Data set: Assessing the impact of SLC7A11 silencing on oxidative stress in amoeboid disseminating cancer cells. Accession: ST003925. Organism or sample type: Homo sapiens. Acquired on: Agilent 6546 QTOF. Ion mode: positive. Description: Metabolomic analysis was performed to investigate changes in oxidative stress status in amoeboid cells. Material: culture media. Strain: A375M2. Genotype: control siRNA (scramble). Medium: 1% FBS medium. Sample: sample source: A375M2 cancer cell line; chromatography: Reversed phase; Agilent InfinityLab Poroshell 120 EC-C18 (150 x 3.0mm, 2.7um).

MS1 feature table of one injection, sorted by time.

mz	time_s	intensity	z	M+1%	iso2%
1150.581	583	1.7e4	-	-	-
216.121	583	1.6e4	-	-	-
657.906	583	1.6e4	-	-	-
925.059	583	1.5e4	-	-	-
120.079	583	1.5e4	-	-	-
311.064	583	1.5e4	-	-	-
159.111	583	1.5e4	-	-	-
767.054	583	1.5e4	3	206	-
925.465	583	1.5e4	-	-	-
925.262	583	1.4e4	-	-	-
661.191	583	1.4e4	-	-	-
230.046	583	1.3e4	-	-	-
1319.303	583	1.3e4	1	59	39
920.260	583	1.2e4	-	-	-
661.048	583	1.1e4	-	-	-
329.146	583	1.1e4	-	-	-
658.192	583	9.5e3	-	-	-
1151.080	583	9.3e3	-	-	-
850.850	583	9.0e3	-	-	-
197.988	583	8.4e3	-	-	-
723.230	583	8.3e3	-	-	-
850.648	583	8.2e3	-	-	-
660.904	583	8.1e3	-	-	-
661.333	583	8.0e3	-	-	-
761.107	583	7.9e3	-	-	-
712.372	583	7.5e3	-	-	-
605.352	584	3.9e4	2	52	-
732.444	584	3.6e4	1	45	-
593.321	584	3.4e4	1	38	-
311.154	584	2.5e4	-	-	-
174.183	584	2.3e4	-	-	-
522.310	584	2.0e4	1	30	-
1187.714	584	1.9e4	1	73	-
329.108	584	1.7e4	1	28	-
528.196	584	1.4e4	1	41	-
357.210	584	1.2e4	-	-	-
924.863	584	1.2e4	-	-	-
456.277	584	1.2e4	-	-	-
366.726	584	1.1e4	2	58	-
341.074	584	1.1e4	-	-	-
353.153	584	9.2e3	-	-	-
813.039	584	8.9e3	-	-	-
350.118	584	8.4e3	-	-	-
187.105	584	8.4e3	-	-	-
255.077	584	8.0e3	-	-	-
850.448	584	7.6e3	-	-	-
550.177	584	7.3e3	-	-	-
223.069	584	7.3e3	-	-	-
286.173	584	7.1e3	-	-	-
328.110	584	6.9e3	-	-	-
774.548	584	6.6e3	3	99	-
709.044	584	6.6e3	-	-	-
708.874	584	6.4e3	3	127	-
372.120	584	6.1e3	-	-	-
498.154	585	2.3e4	1	23	-
253.116	585	2.2e4	-	-	-
187.095	585	2.0e4	-	-	-
476.302	585	1.6e4	-	-	-
951.056	585	1.4e4	1	31	-
323.034	585	1.4e4	-	-	-
341.165	585	1.1e4	-	-	-
497.230	585	1.0e4	-	-	-
459.275	585	8.0e3	-	-	-
337.082	585	8.0e3	-	-	-
283.112	585	7.7e3	-	-	-
973.027	585	7.3e3	-	-	-
438.136	585	6.8e3	-	-	-
235.087	585	6.5e3	-	-	-
539.115	585	6.3e3	-	-	-
240.121	586	2.9e4	-	-	-
746.199	586	1.3e4	-	-	-
802.415	586	9.9e3	-	-	-
194.115	586	8.8e3	-	-	-
802.212	586	8.7e3	-	-	-
431.142	586	6.4e3	-	-	-
464.170	587	2.2e4	1	36	-
213.071	587	1.3e4	-	-	-
407.023	587	9.3e3	-	-	-
235.072	587	8.8e3	-	-	-
375.062	587	6.9e3	-	-	-
775.906	587	6.2e3	-	-	-
706.207	588	2.4e4	1	28	18
316.976	588	1.4e4	-	-	-
446.159	588	1.2e4	-	-	-
322.993	588	1.0e4	-	-	-
663.192	588	8.8e3	-	-	-
802.618	588	7.9e3	-	-	-
565.156	588	7.1e3	-	-	-
102.924	589	2.1e4	-	-	-
621.210	589	1.7e4	1	28	-
169.074	589	1.7e4	-	-	-
565.278	589	1.7e4	1	36	-
570.323	589	1.5e4	-	-	-
247.072	589	1.2e4	-	-	-
882.646	589	1.2e4	-	-	-
503.161	589	1.2e4	-	-	-
277.559	589	8.3e3	-	-	-
769.728	589	7.6e3	-	-	-
883.051	589	7.1e3	-	-	-
218.938	589	6.9e3	-	-	-
715.273	589	6.5e3	-	-	-
535.151	589	6.4e3	-	-	-
283.072	590	2.3e4	1	18	-
528.273	590	1.9e4	1	32	-
212.087	590	1.4e4	-	-	-
619.409	590	1.2e4	1	39	-
882.853	590	1.0e4	-	-	-
215.123	590	9.8e3	-	-	-
1103.058	590	8.9e3	-	-	-
298.867	590	8.2e3	-	-	-
889.459	590	7.9e3	3	146	-
735.706	590	7.4e3	3	100	-
1103.314	590	6.9e3	-	-	-
246.932	590	6.3e3	-	-	-
897.119	590	6.1e3	-	-	-
180.928	591	1.2e4	-	-	-
878.102	591	7.5e3	-	-	-
686.175	592	3.9e4	1	36	16
209.126	592	1.9e4	-	-	-
214.926	592	1.1e4	-	-	-
602.811	592	9.8e3	2	68	-
667.190	592	9.2e3	-	-	-
723.236	592	8.7e3	-	-	-
702.138	592	7.5e3	-	-	-
236.898	593	2.4e4	-	-	-
495.237	593	1.7e4	1	22	-
425.272	593	1.2e4	-	-	-
351.573	593	1.2e4	-	-	-
300.214	593	1.0e4	-	-	-
140.949	593	9.5e3	-	-	-
775.261	593	7.5e3	-	-	-
678.608	593	7.5e3	-	-	-
116.940	594	2.0e4	-	-	-
458.120	594	1.5e4	-	-	-
239.123	594	1.2e4	-	-	-
249.155	594	8.2e3	-	-	-
343.127	594	8.0e3	-	-	-
117.930	594	7.6e3	-	-	-
678.359	594	6.3e3	-	-	-
646.183	595	4.0e4	1	28	17
520.328	595	2.5e4	-	-	-
541.256	595	1.1e4	-	-	-
694.987	595	9.9e3	3	101	-
1041.979	595	9.1e3	2	93	-
740.666	595	7.6e3	-	-	-
126.935	595	6.6e3	-	-	-
146.026	596	4.7e4	-	-	-
100.020	596	4.4e4	-	-	-
303.074	596	3.4e4	1	17	-
180.062	596	2.1e4	1	15	-
225.098	596	2.0e4	-	-	-
308.103	596	1.2e4	-	-	-
334.219	596	1.2e4	-	-	-
392.124	596	1.2e4	-	-	-
285.088	596	6.3e3	-	-	-
253.116	597	3.9e4	1	18	-
605.148	597	2.8e4	1	26	12
1121.361	597	2.8e4	1	43	-
498.154	597	2.5e4	1	24	-
323.034	597	2.2e4	-	-	-
415.117	597	2.2e4	-	-	-
759.123	597	1.9e4	1	42	-
781.109	597	1.7e4	-	-	-
255.077	597	1.6e4	-	-	-
797.072	597	1.5e4	-	-	-
1143.341	597	1.1e4	1	66	-
558.181	597	1.1e4	1	54	-
152.069	597	9.7e3	-	-	-
973.035	597	9.5e3	1	43	-
1159.309	597	8.5e3	-	-	-
935.084	597	8.1e3	-	-	-
319.043	597	7.8e3	-	-	-
627.130	597	7.7e3	-	-	-
935.095	597	7.0e3	-	-	-
819.060	597	7.0e3	-	-	-
470.090	597	6.3e3	-	-	-
819.807	598	1.3e4	-	-	-
815.814	598	1.0e4	-	-	-
819.609	598	1.0e4	-	-	-
621.114	598	9.3e3	-	-	-
803.090	598	7.9e3	-	-	-
609.303	599	1.7e4	-	-	-
815.410	599	1.5e4	-	-	-
815.216	599	1.2e4	-	-	-
815.608	599	1.2e4	-	-	-
1019.014	599	7.8e3	-	-	-
284.107	599	6.8e3	-	-	-
388.941	599	6.6e3	-	-	-
815.011	599	6.4e3	-	-	-
1018.768	599	6.4e3	-	-	-
175.032	600	2.3e4	-	-	-
130.085	600	1.9e4	-	-	-
209.126	600	1.5e4	-	-	-
382.924	600	1.4e4	-	-	-
366.959	600	1.2e4	-	-	-
157.016	600	8.2e3	-	-	-
322.173	601	2.9e4	1	18	-
509.213	601	2.2e4	1	23	-
125.026	601	1.8e4	-	-	-
147.111	601	1.5e4	-	-	-
